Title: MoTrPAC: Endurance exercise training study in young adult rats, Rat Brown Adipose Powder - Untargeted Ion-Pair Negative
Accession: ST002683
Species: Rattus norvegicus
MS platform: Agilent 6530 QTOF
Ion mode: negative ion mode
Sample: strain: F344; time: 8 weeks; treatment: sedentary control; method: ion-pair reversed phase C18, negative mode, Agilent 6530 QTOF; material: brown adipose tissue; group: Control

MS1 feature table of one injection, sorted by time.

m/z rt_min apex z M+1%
977.027 9.64 9.6e3 1 38
999.007 9.64 4.2e3 - -
749.940 9.64 3.9e3 - -
124.974 9.64 3.0e3 - -
664.969 9.66 1.3e4 - -
658.955 9.66 5.0e3 - -
1182.985 9.66 4.3e3 1 48
791.017 9.66 4.3e3 - -
1154.990 9.66 4.3e3 - -
834.021 9.66 4.2e3 - -
905.053 9.66 3.2e3 1 46
576.027 9.66 3.1e3 - -
661.996 9.66 3.1e3 - -
696.053 9.66 3.0e3 1 37
1176.971 9.66 2.9e3 1 58
655.978 9.66 2.3e3 - -
979.936 9.68 8.7e3 - -
809.985 9.68 8.2e3 1 27
382.069 9.68 6.1e3 1 24
591.045 9.68 3.2e3 - -
657.938 9.68 2.3e3 - -
590.091 9.73 1.2e4 - -
611.145 9.73 9.0e3 - -
207.015 9.73 5.1e3 - -
443.021 9.73 4.9e3 - -
678.096 9.73 4.5e3 1 45
526.995 9.73 4.1e3 - -
242.047 9.73 2.5e3 - -
146.967 9.74 7.6e3 - -
487.973 9.74 2.8e3 - -
981.020 9.74 2.6e3 - -
184.987 9.76 6.2e3 - -
346.056 9.76 6.0e3 - -
369.277 9.76 3.2e3 1 29
504.077 9.76 2.4e3 - -
928.061 9.78 8.1e3 1 28
849.027 9.78 4.8e3 1 21
1185.092 9.78 4.2e3 1 36
950.043 9.78 3.4e3 - -
137.038 9.78 3.2e3 - -
649.074 9.78 2.7e3 1 32
280.159 9.78 2.5e3 - -
195.993 9.79 8.0e3 - -
59.015 9.79 6.1e3 - -
124.008 9.79 3.2e3 - -
670.048 9.83 7.7e3 1 21
455.056 9.83 4.7e3 1 15
216.909 9.83 3.3e3 - -
692.030 9.83 2.7e3 - -
709.112 9.83 2.5e3 1 38
539.985 9.83 2.4e3 - -
1001.984 9.84 4.5e3 - -
194.928 9.86 1.4e4 - -
696.144 9.86 1.3e4 1 30
904.017 9.86 6.6e3 - -
760.068 9.86 3.8e3 - -
800.035 9.86 3.1e3 1 33
806.050 9.88 7.4e3 - -
1004.114 9.89 1.3e4 1 31
662.102 9.89 8.2e3 1 28
540.054 9.89 5.7e3 1 23
765.062 9.89 4.6e3 - -
1189.114 9.89 2.9e3 1 45
749.094 9.89 2.8e3 1 33
1011.182 9.89 2.7e3 1 56
768.102 9.89 2.4e3 1 39
338.989 9.91 9.4e3 - -
771.077 9.91 7.5e3 1 29
1026.095 9.91 6.7e3 1 39
725.099 9.91 3.5e3 1 30
1135.111 9.93 9.2e3 1 42
523.990 9.93 7.8e3 1 14
1129.098 9.93 3.7e3 1 45
1089.131 9.93 3.6e3 1 58
545.974 9.93 2.8e3 - -
1169.096 9.93 2.4e3 1 44
912.068 9.93 2.4e3 - -
766.020 9.94 1.0e4 1 26
1021.092 9.94 7.2e3 1 35
657.058 9.94 6.1e3 1 19
594.062 9.94 5.5e3 - -
969.099 9.94 4.7e3 1 37
788.000 9.94 3.1e3 1 36
526.965 9.94 3.0e3 - -
1157.092 9.94 2.7e3 1 46
532.982 9.96 1.0e4 1 21
897.016 9.96 7.3e3 - -
617.959 9.96 3.1e3 - -
530.008 9.96 2.9e3 - -
918.998 9.96 2.8e3 - -
891.008 9.96 2.5e3 - -
780.035 9.98 3.7e3 - -
353.005 9.98 3.2e3 - -
640.031 9.99 9.6e3 1 28
662.013 9.99 3.8e3 - -
376.118 9.99 3.7e3 1 27
673.969 9.99 2.8e3 - -
609.129 9.99 2.7e3 1 33
405.029 10.03 1.2e4 1 14
298.070 10.03 7.3e3 - -
275.997 10.03 5.2e3 - -
435.958 10.03 4.4e3 1 25
405.070 10.03 4.1e3 - -
213.002 10.03 3.1e3 - -
805.146 10.04 9.5e3 1 42
297.979 10.04 3.4e3 - -
1089.187 10.06 1.1e4 1 37
876.166 10.06 5.8e3 1 39
790.037 10.06 4.1e3 1 39
898.147 10.06 3.7e3 1 36
789.040 10.06 3.7e3 - -
787.039 10.06 3.7e3 - -
784.046 10.06 2.9e3 - -
604.106 10.06 2.8e3 - -
910.105 10.06 2.8e3 - -
763.099 10.06 2.8e3 - -
111.009 10.06 2.5e3 - -
1133.151 10.06 2.4e3 1 58
1111.167 10.08 5.9e3 1 50
788.037 10.08 3.1e3 - -
852.122 10.08 2.7e3 1 47
700.107 10.08 2.6e3 1 45
706.121 10.09 1.1e4 1 27
246.018 10.09 3.1e3 - -
389.079 10.09 2.8e3 - -
785.078 10.09 2.4e3 - -
760.125 10.09 2.3e3 1 36
938.194 10.11 5.4e3 1 29
791.099 10.11 3.6e3 1 44
457.602 10.11 2.6e3 - -
720.143 10.11 2.6e3 1 33
769.118 10.11 2.4e3 - -
605.135 10.13 6.7e3 1 27
515.088 10.13 3.4e3 - -
803.839 10.13 3.3e3 1 30
700.174 10.16 3.8e3 1 34
443.123 10.16 2.9e3 - -
871.229 10.16 2.5e3 1 40
644.146 10.19 6.3e3 1 33
484.077 10.19 2.9e3 - -
338.989 10.19 2.6e3 - -
911.202 10.19 2.4e3 - -
540.074 10.21 7.2e3 1 34
964.228 10.21 4.9e3 1 38
124.984 10.26 4.7e3 - -
467.181 10.26 3.3e3 - -
726.172 10.28 4.5e3 1 36
422.087 10.29 8.5e3 1 14
316.921 10.29 2.8e3 - -
326.193 10.31 3.8e3 - -
217.003 10.34 2.9e3 - -
161.913 10.34 2.9e3 - -
225.926 10.36 2.9e3 - -
486.876 10.36 2.8e3 - -
130.944 10.36 2.5e3 - -
443.250 10.36 2.5e3 - -
345.134 10.38 5.6e3 - -
521.983 10.38 3.4e3 - -
347.135 10.38 2.3e3 - -
711.108 10.39 4.7e3 1 35
289.068 10.39 4.3e3 - -
146.046 10.41 8.8e3 - -
694.128 10.41 5.1e3 - -
695.106 10.41 5.1e3 1 33
432.025 10.41 3.5e3 1 17
226.035 10.41 3.0e3 - -
517.002 10.41 3.0e3 - -
689.085 10.41 2.7e3 - -
615.140 10.41 2.6e3 - -
717.084 10.41 2.4e3 - -
832.060 10.43 1.2e4 1 26
673.120 10.43 1.1e4 1 30
977.209 10.43 9.7e3 1 39
128.035 10.43 7.7e3 - -
96.009 10.43 6.6e3 1 9
347.048 10.43 5.9e3 - -
650.145 10.43 4.9e3 - -
971.197 10.43 4.8e3 1 47
495.020 10.43 4.8e3 1 27
645.122 10.43 4.8e3 1 28
182.046 10.43 4.5e3 - -
999.191 10.43 4.4e3 1 54
854.043 10.43 4.4e3 1 26
1021.173 10.43 3.8e3 1 36
1158.131 10.43 3.7e3 1 41
401.055 10.43 3.6e3 - -
667.104 10.43 3.0e3 1 44
993.178 10.43 2.6e3 1 37
1180.115 10.44 2.6e3 1 33
462.066 10.52 6.4e3 1 17
172.991 10.52 4.8e3 - -
493.107 10.52 4.4e3 1 33
484.049 10.54 3.0e3 1 29
212.002 10.54 2.9e3 - -
427.137 10.56 1.3e4 - -
713.257 10.56 1.2e4 1 38
798.234 10.56 5.5e3 1 47
896.092 10.56 3.2e3 - -
883.211 10.56 2.9e3 1 41
486.875 10.56 2.9e3 - -
512.115 10.56 2.7e3 - -
795.261 10.56 2.7e3 1 55
515.090 10.57 9.6e3 1 27
600.067 10.57 5.2e3 - -
874.111 10.57 3.5e3 1 47
509.140 10.57 3.3e3 1 33
685.045 10.57 2.8e3 1 37
401.898 10.57 2.7e3 - -
504.943 10.57 2.4e3 - -
612.947 10.59 1.1e4 1 16
634.930 10.59 5.8e3 - -
719.907 10.59 5.5e3 - -
635.061 10.59 2.8e3 - -
804.884 10.59 2.7e3 - -
528.101 10.59 2.5e3 - -
316.921 10.59 2.4e3 - -
225.927 10.59 2.4e3 - -
610.112 10.61 4.8e3 - -
465.106 10.61 3.7e3 - -
550.082 10.61 3.3e3 - -
347.149 10.62 5.5e3 1 30
877.926 10.62 3.3e3 - -
447.069 10.62 3.3e3 - -
411.147 10.62 2.4e3 - -
1129.987 10.64 1.1e4 1 28
792.945 10.64 7.3e3 1 19
1151.968 10.64 5.9e3 1 42
701.951 10.64 4.3e3 1 27
786.929 10.64 3.1e3 - -
1173.950 10.64 3.1e3 - -
1108.004 10.66 1.4e4 1 33
1086.023 10.66 1.1e4 1 35
782.134 10.66 8.4e3 1 45
679.968 10.66 4.7e3 - -
678.951 10.66 3.4e3 - -
913.008 10.66 3.3e3 - -
698.984 10.66 2.7e3 - -
1192.038 10.66 2.6e3 - -
616.976 10.66 2.4e3 - -
832.099 10.69 6.8e3 1 29
828.114 10.71 3.7e3 1 30
593.021 10.72 3.5e3 - -
882.116 10.72 3.0e3 1 33
885.091 10.76 4.2e3 1 36
909.664 10.76 2.8e3 2 95
506.090 10.76 2.4e3 - -
884.078 10.76 2.4e3 - -
904.105 10.76 2.3e3 - -
891.109 10.77 1.3e4 1 41
621.038 10.77 8.2e3 1 18
627.122 10.77 2.8e3 1 17
976.086 10.79 5.8e3 1 33
1035.173 10.79 5.2e3 1 55
312.999 10.79 3.2e3 1 35
934.188 10.81 4.7e3 1 41
782.134 10.82 1.1e4 1 46
432.126 10.82 7.6e3 1 24
638.031 10.82 5.8e3 1 21
482.962 10.82 5.7e3 1 16
146.966 10.84 7.1e3 - -
320.062 10.84 2.9e3 1 25
417.119 10.86 8.7e3 1 31
480.114 10.86 5.9e3 1 27
776.110 10.87 6.3e3 1 35
755.075 10.87 3.0e3 1 27
719.907 10.87 2.8e3 - -
851.043 10.89 3.7e3 - -
713.170 10.91 1.0e4 1 40
628.912 10.92 4.4e3 - -
549.952 10.92 3.8e3 - -
1090.883 10.94 2.7e3 1 41
1094.895 10.94 2.7e3 1 40
789.451 10.94 2.4e3 - -
606.931 10.96 1.2e4 1 19
1068.904 10.96 7.2e3 1 39
521.007 10.96 5.6e3 - -
561.908 10.96 5.3e3 1 20
907.094 10.96 3.0e3 1 45
1028.003 10.96 2.4e3 - -
1072.912 10.97 8.0e3 1 31
652.046 10.97 4.7e3 1 28
625.939 10.97 3.1e3 - -
771.948 10.97 3.0e3 - -
605.914 10.97 2.5e3 - -
558.900 10.99 9.0e3 1 31
624.904 10.99 3.9e3 - -
835.041 10.99 3.2e3 1 35
1042.950 10.99 2.5e3 2 76
1087.878 11.01 4.5e3 1 43
1078.929 11.02 7.1e3 1 28
739.202 11.02 4.6e3 1 28
621.897 11.04 7.4e3 1 23
1100.912 11.04 3.2e3 1 46
643.879 11.04 2.7e3 1 27
780.140 11.04 2.6e3 - -
748.115 11.06 1.4e4 1 27
634.929 11.06 5.7e3 1 15
719.907 11.06 4.6e3 1 15
804.885 11.07 2.9e3 1 19
462.191 11.09 7.8e3 1 26
590.925 11.11 2.3e3 - -
404.149 11.12 2.5e3 - -
146.966 11.14 1.4e4 - -
776.119 11.16 3.9e3 1 26
194.989 11.19 8.2e3 - -
100.934 11.19 5.5e3 - -
749.925 11.19 5.5e3 1 33
187.007 11.19 5.5e3 - -
395.149 11.19 5.1e3 1 30
459.194 11.19 3.9e3 - -
401.899 11.19 3.0e3 - -
571.854 11.19 2.8e3 - -
132.924 11.21 1.2e4 - -
115.921 11.21 6.1e3 - -
131.944 11.21 4.2e3 - -
116.928 11.21 3.4e3 - -
178.976 11.21 2.7e3 - -
951.135 11.22 5.3e3 1 65
822.126 11.22 3.7e3 - -
241.010 11.22 3.6e3 - -
486.876 11.22 2.9e3 - -
1146.069 11.24 7.4e3 1 46
1064.203 11.24 5.2e3 1 34
945.134 11.24 4.4e3 - -
823.124 11.24 3.8e3 1 28
161.914 11.24 3.6e3 - -
125.983 11.24 2.4e3 - -
63.993 11.26 5.9e3 - -
126.988 11.26 4.2e3 - -
62.988 11.26 3.1e3 - -
561.540 11.27 6.1e3 2 38
1097.632 11.29 9.2e3 2 90
226.995 11.29 4.2e3 - -
1108.624 11.29 3.4e3 2 190
1171.778 11.31 3.1e3 2 88
1121.151 11.31 2.7e3 - -
471.217 11.31 2.3e3 - -
546.075 11.32 1.0e4 2 48
207.012 11.32 6.2e3 1 18
1127.097 11.32 6.0e3 1 37
1090.150 11.32 2.7e3 2 68
1014.151 11.36 1.3e4 1 49
59.014 11.36 1.2e4 - -
784.148 11.36 3.4e3 1 44
1104.147 11.37 7.8e3 2 91
940.620 11.37 4.4e3 2 68
1115.640 11.37 3.7e3 1 46
1131.103 11.37 3.7e3 1 59
1036.132 11.37 3.4e3 1 46
506.573 11.37 2.4e3 - -
852.141 11.39 9.7e3 1 29
1159.100 11.39 7.3e3 1 37
951.613 11.39 3.5e3 - -
873.064 11.41 1.1e4 - -
895.046 11.41 9.8e3 1 26
810.069 11.41 7.9e3 1 35
399.321 11.41 7.0e3 1 32
339.300 11.41 3.9e3 1 29
874.116 11.41 3.4e3 1 39
1156.056 11.41 3.2e3 1 39
1065.000 11.41 3.2e3 - -
1103.144 11.42 1.3e4 - -
1125.120 11.42 7.0e3 - -
402.296 11.42 5.8e3 1 28
1147.102 11.42 3.5e3 1 44
798.093 11.42 3.0e3 1 37
551.067 11.44 3.1e3 2 48
612.946 11.46 4.1e3 1 14
868.049 11.46 2.9e3 1 32
685.133 11.47 4.6e3 2 60
560.274 11.47 2.4e3 1 37
915.077 11.49 9.3e3 1 32
846.064 11.49 4.8e3 - -
1107.014 11.49 3.9e3 1 38
552.234 11.49 2.8e3 - -
1191.992 11.49 2.4e3 1 27
866.124 11.49 2.4e3 1 44
937.059 11.51 8.1e3 1 40
852.089 11.51 7.5e3 1 38
1022.035 11.51 6.1e3 1 37
471.156 11.51 4.7e3 1 29
780.122 11.51 3.1e3 1 22
1055.347 11.52 4.3e3 1 46
432.181 11.52 3.3e3 1 23
372.214 11.54 1.4e4 1 21
366.265 11.56 9.0e3 1 30
818.013 11.57 5.3e3 2 55
637.286 11.57 4.5e3 1 33
866.158 11.59 2.7e3 - -
852.141 11.62 2.6e3 1 21
856.085 11.64 1.2e4 1 32
878.067 11.64 3.6e3 1 39
560.591 11.66 7.8e3 2 61
1166.151 11.66 6.8e3 1 43
1188.132 11.66 4.8e3 1 39
343.259 11.66 3.0e3 1 17
357.312 11.67 3.3e3 1 20
477.184 11.69 8.0e3 1 17
168.989 11.69 7.0e3 - -
869.126 11.74 2.5e3 1 45
